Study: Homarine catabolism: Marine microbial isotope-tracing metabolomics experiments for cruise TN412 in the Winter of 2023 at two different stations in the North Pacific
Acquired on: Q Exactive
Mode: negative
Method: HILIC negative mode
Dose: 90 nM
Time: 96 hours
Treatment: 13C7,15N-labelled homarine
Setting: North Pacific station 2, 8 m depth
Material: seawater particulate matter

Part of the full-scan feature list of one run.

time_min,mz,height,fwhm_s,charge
24.49,129.030,2.1e5,64,-
24.49,94.040,1.1e5,4,-
24.49,138.019,1.0e5,38,-
24.49,124.039,8.3e4,30,-
24.49,128.045,6.5e4,51,-
24.49,80.024,5.3e4,16,-
24.51,100.984,3.5e5,7,-
24.51,98.043,5.4e4,24,-
24.51,109.023,5.0e4,19,-
24.52,84.008,3.4e5,69,-
24.52,61.988,8.5e4,23,-
24.52,151.025,6.0e4,19,-
24.52,138.038,5.6e4,49,-
24.52,174.041,5.5e4,21,-
24.52,118.004,4.9e4,23,-
24.54,178.073,4.6e4,44,-
24.54,122.071,4.5e4,23,-
24.55,189.041,8.5e4,49,-
24.55,188.954,7.9e4,28,-
24.55,256.911,7.4e4,11,-
24.55,280.906,6.5e4,26,-
24.55,198.078,4.7e4,27,-
24.57,90.018,9.1e4,5,-
24.57,304.921,5.9e4,13,-
24.57,220.084,5.4e4,155,-
24.57,176.065,4.6e4,41,-
24.58,154.025,9.6e4,67,-
24.58,147.019,6.5e4,16,-
24.58,188.046,6.4e4,47,-
24.58,208.072,5.6e4,24,-
24.58,198.052,5.6e4,11,-
24.58,110.037,5.0e4,10,-
24.60,238.949,8.4e4,18,-
24.60,239.923,7.7e4,7,-
24.60,206.068,7.0e4,33,-
24.62,100.003,3.3e5,51,-
24.62,102.018,2.0e5,9,-
24.62,147.030,1.5e5,55,-
24.62,180.077,1.3e5,14,-
24.62,93.028,8.4e4,39,-
24.62,289.897,6.0e4,9,-
24.62,247.912,6.0e4,9,-
24.62,114.030,5.7e4,13,-
24.62,183.041,5.2e4,39,-
24.63,137.054,1.1e5,82,-
24.63,84.021,5.6e4,25,-
24.63,104.034,5.0e4,16,-
24.63,124.003,4.9e4,12,-
24.65,166.025,8.9e4,35,-
24.65,142.025,7.1e4,13,-
24.65,144.029,6.3e4,40,-
24.65,184.062,5.3e4,47,-
24.65,132.029,4.7e4,11,-
24.66,123.019,4.6e5,4,-
24.66,170.056,1.1e5,18,-
24.66,190.062,1.1e5,16,-
24.66,167.057,1.0e5,49,-
24.66,169.061,9.3e4,17,-
24.66,140.034,7.7e4,13,-
24.66,195.052,6.6e4,71,-
24.66,114.038,5.5e4,8,-
24.66,80.000,5.3e4,17,-
24.66,151.033,4.9e4,5,-
24.66,169.025,4.4e4,8,-
24.68,102.055,9.4e4,23,-
24.68,206.057,6.9e4,12,-
24.68,161.082,6.1e4,11,-
24.68,181.061,5.1e4,9,-
24.69,96.987,2.9e5,5,-
24.69,77.013,5.3e4,11,-
24.69,235.083,5.0e4,8,-
24.71,114.985,1.0e5,13,-
24.71,345.888,7.0e4,11,-
24.71,61.003,6.7e4,9,-
24.71,353.876,5.4e4,11,-
24.72,172.051,7.1e4,23,-
24.74,101.023,2.1e5,95,-
24.74,61.017,1.6e5,8,-
24.74,163.051,8.5e4,10,-
24.74,504.834,6.4e4,5,-
24.75,83.032,7.4e4,36,-
24.75,61.005,6.5e4,5,-
24.77,182.955,2.1e5,15,-
24.77,142.962,1.4e5,23,-
24.77,141.965,1.4e5,18,-
24.77,196.935,1.3e5,16,-
24.77,206.937,1.1e5,8,-
24.77,398.870,8.7e4,9,-
24.77,365.884,7.9e4,11,-
24.77,117.029,6.7e4,27,-
24.78,165.041,1.3e5,58,-
24.78,217.073,1.1e5,9,-
24.78,99.027,1.1e5,5,-
24.78,126.038,8.3e4,30,-
24.80,244.084,7.4e4,10,-
24.81,135.055,2.0e5,56,-
24.81,162.030,2.0e5,39,-
24.81,124.014,1.3e5,34,-
24.81,287.923,1.1e5,4,-
24.81,181.072,9.3e4,29,-
24.83,180.041,1.5e5,55,-
24.83,115.029,1.1e5,15,-
24.83,165.030,9.8e4,38,-
24.83,149.054,9.5e4,7,-
24.83,192.041,7.7e4,49,-
24.83,99.008,7.4e4,17,-
24.83,219.088,7.2e4,38,-
24.84,82.040,4.0e5,64,-
24.84,194.056,1.2e5,20,-
24.84,313.903,1.2e5,8,-
24.84,207.052,1.1e5,14,-
24.84,99.055,1.0e5,26,-
24.84,84.044,6.7e4,20,-
24.86,410.867,1.9e5,8,-
24.86,500.816,1.7e5,8,-
24.86,92.049,1.4e5,12,-
24.86,443.355,1.2e5,11,-
24.87,115.050,2.0e5,5,-
24.87,127.014,1.9e5,79,-
24.87,123.030,1.6e5,10,-
24.87,61.988,1.5e5,12,-
24.87,115.039,1.4e5,81,-
24.87,108.027,1.2e5,26,-
24.87,496.835,1.1e5,7,-
24.87,251.919,1.0e5,5,-
24.89,443.854,1.5e5,5,-
24.89,96.032,1.1e5,11,-
24.90,549.817,1.7e5,6,-
24.90,337.889,1.5e5,11,-
24.90,158.035,1.2e5,27,-
24.92,93.033,3.0e5,100,-
24.92,215.074,2.6e5,11,-
24.92,210.059,2.5e5,9,-
24.92,87.044,2.3e5,77,-
24.92,205.073,2.1e5,99,-
24.92,63.961,1.8e5,7,-
24.92,184.007,1.4e5,18,-
24.92,304.902,1.2e5,10,-
24.92,129.091,1.1e5,9,-
24.93,158.007,2.6e5,98,-
24.93,226.054,2.3e5,11,-
24.93,71.013,1.6e5,58,-
24.95,115.075,3.1e5,41,-
24.95,143.107,1.5e5,77,-
24.95,124.033,1.2e5,5,-
